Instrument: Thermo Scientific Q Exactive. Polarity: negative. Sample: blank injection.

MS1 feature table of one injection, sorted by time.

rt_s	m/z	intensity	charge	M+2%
130	257.213	6.1e5	1	-
130	370.305	2.5e5	-	-
130	199.098	1.9e5	-	-
130	432.297	1.6e5	-	-
130	342.273	1.3e5	-	-
130	237.041	1.3e5	-	-
130	173.118	1.3e5	-	-
131	269.132	2.2e5	-	-
131	321.211	1.1e5	-	-
131	369.301	1.1e6	-	-
131	285.062	5.0e5	-	-
131	365.140	3.9e5	-	-
131	196.025	1.7e5	-	-
131	376.234	1.7e5	-	-
131	169.051	1.6e5	-	-
131	300.263	1.3e5	-	-
131	234.065	1.1e5	-	-
131	172.025	4.0e5	-	-
131	653.302	3.6e5	1	-
131	381.374	2.0e5	-	-
131	409.405	1.6e5	-	-
131	343.170	1.5e5	-	-
131	507.478	1.5e5	-	-
131	525.380	1.0e5	-	-
132	185.118	1.1e6	-	-
132	465.431	4.8e5	1	-
132	151.040	4.4e5	-	-
132	285.244	2.9e5	-	-
132	425.219	1.1e5	-	-
132	511.437	1.5e5	-	-
132	225.041	1.3e5	-	-
132	206.010	1.3e5	-	-
132	229.035	1.3e5	-	-
132	479.447	1.2e5	-	-
132	438.403	1.1e5	-	-
132	272.232	2.2e5	-	-
132	349.151	1.8e5	-	-
133	299.223	9.3e5	1	-
133	367.358	3.4e5	-	-
133	247.083	1.8e5	-	-
133	535.437	1.5e5	-	-
133	160.914	1.5e5	-	-
133	297.062	1.3e5	-	-
133	230.067	1.3e5	-	-
133	441.177	1.2e5	-	-
133	239.056	1.1e5	-	-
133	457.281	1.1e5	-	-
133	437.400	3.2e5	-	-
133	493.426	2.0e5	-	-
133	293.104	1.4e5	-	-
133	521.457	1.2e5	-	-
133	370.268	1.1e5	-	-
133	277.145	8.5e5	-	-
133	229.108	1.7e5	-	-
134	353.343	2.2e5	-	-
134	347.135	3.5e5	-	-
135	339.327	9.2e5	-	-
135	243.197	8.4e5	-	-
135	451.379	5.3e5	-	-
135	479.411	3.2e5	-	-
135	465.395	2.9e5	-	-
135	424.352	2.7e5	-	-
135	197.118	1.9e5	-	-
135	155.108	1.6e5	-	-
135	223.098	6.8e5	-	-
135	409.369	2.4e5	-	-
135	191.071	2.4e5	-	-
135	141.092	1.8e5	-	-
135	278.148	1.7e5	-	-
135	367.176	1.7e5	-	-
135	395.353	1.0e6	1	-
135	509.421	5.6e5	1	-
135	251.092	2.2e5	-	-
135	551.432	1.9e5	-	-
135	411.167	1.6e5	-	-
135	255.197	1.4e5	-	-
136	325.311	1.1e6	1	-
136	469.390	6.0e5	-	-
136	121.031	3.3e5	-	-
136	372.161	2.5e5	-	-
136	405.224	2.5e5	-	-
136	253.145	2.2e5	-	-
136	421.333	2.2e5	-	-
136	263.129	2.2e5	-	-
136	343.104	8.4e5	-	-
136	423.348	8.1e5	-	-
136	493.390	4.4e5	-	-
136	404.150	4.4e5	-	-
136	156.996	4.0e5	-	-
136	390.250	2.8e5	-	-
136	281.067	2.8e5	-	-
136	412.315	2.4e5	-	-
136	255.051	2.2e5	-	-
136	427.161	2.0e5	-	-
136	437.364	8.6e5	1	-
136	351.185	6.0e5	-	-
136	377.201	4.8e5	-	-
136	345.282	4.2e5	-	-
136	539.396	4.1e5	-	-
136	380.256	2.8e5	-	-
136	523.364	2.6e5	-	-
136	479.374	2.6e5	-	-
136	340.330	2.5e5	-	-
136	551.468	2.3e5	-	-
136	507.406	2.2e5	-	-
136	319.241	1.8e5	-	-
137	110.976	1.0e6	-	-
137	367.322	6.9e5	-	-
137	317.225	5.6e5	-	-
137	481.390	5.0e5	-	-
137	284.417	3.8e5	-	-
137	295.264	3.2e5	-	-
137	136.991	2.8e5	-	-
137	309.280	2.7e5	-	-
137	231.124	2.6e5	-	-
137	211.134	2.4e5	-	-
137	449.327	2.1e5	-	-
137	329.088	2.0e5	-	-
137	295.155	2.0e5	-	-
137	509.385	5.2e5	-	-
137	284.423	4.7e5	-	-
137	483.406	4.1e5	-	-
137	261.076	3.9e5	-	-
137	441.213	2.1e5	-	-
137	215.020	2.1e5	-	-
137	565.448	2.1e5	-	-
137	393.301	1.9e5	-	-
137	379.252	9.9e5	-	-
137	329.270	6.9e5	-	-
137	407.317	4.8e5	-	-
137	273.062	4.1e5	-	-
137	301.202	2.9e5	-	-
137	451.343	1.0e6	-	-
137	368.289	7.7e5	-	-
137	316.213	6.7e5	-	-
137	337.275	5.3e5	-	-
137	439.380	4.9e5	-	-
137	284.115	4.8e5	-	-
137	455.375	4.8e5	-	-
137	525.416	4.7e5	-	-
137	358.233	4.4e5	-	-
137	286.273	4.2e5	-	-
137	357.157	4.2e5	-	-
137	523.400	3.6e5	-	-
137	401.254	3.2e5	-	-
137	507.369	2.6e5	-	-
137	457.281	2.3e5	-	-
137	379.322	2.3e5	-	-
138	495.442	4.8e5	-	-
138	437.328	4.1e5	-	-
138	465.359	4.0e5	-	-
138	511.400	3.8e5	-	-
138	537.380	2.9e5	-	-
138	468.341	2.8e5	-	-
138	495.406	2.8e5	-	-
138	355.104	2.5e5	-	-
138	537.488	2.1e5	-	-
138	383.354	3.2e5	-	-
138	397.151	3.1e5	-	-
138	495.369	2.7e5	-	-
138	443.192	2.7e5	-	-
138	345.192	2.7e5	-	-
138	362.182	2.2e5	-	-
138	413.327	1.0e6	1	-
138	289.194	9.8e5	-	-
138	439.343	9.2e5	1	-
138	379.286	5.9e5	-	-
138	453.359	4.8e5	-	-
138	369.119	3.1e5	-	-
138	309.134	3.0e5	-	-
139	351.221	1.1e6	-	-
139	317.161	1.1e6	-	-
139	451.151	7.6e5	-	-
139	239.108	6.4e5	-	-
139	481.353	5.8e5	-	-
139	525.489	4.9e5	-	-
139	495.333	4.6e5	-	-
139	273.171	4.5e5	-	-
139	525.380	4.1e5	-	-
139	331.104	4.1e5	-	-
139	345.228	3.8e5	-	-
139	199.025	3.5e5	-	-
139	541.374	3.0e5	-	-
139	207.139	2.8e5	-	-
139	407.280	2.8e5	-	-
139	471.296	2.7e5	-	-
139	525.343	2.5e5	-	-
139	272.232	2.5e5	-	-
139	413.146	2.3e5	-	-
139	253.218	1.1e6	-	-
139	469.354	6.9e5	-	-
139	267.233	6.2e5	-	-
139	465.322	3.8e5	-	-
139	291.191	3.5e5	-	-
139	451.307	3.0e5	-	-
139	479.338	2.7e5	-	-
139	467.338	8.4e5	-	-
139	423.312	8.1e5	-	-
139	483.369	5.8e5	-	-
139	348.203	5.2e5	-	-
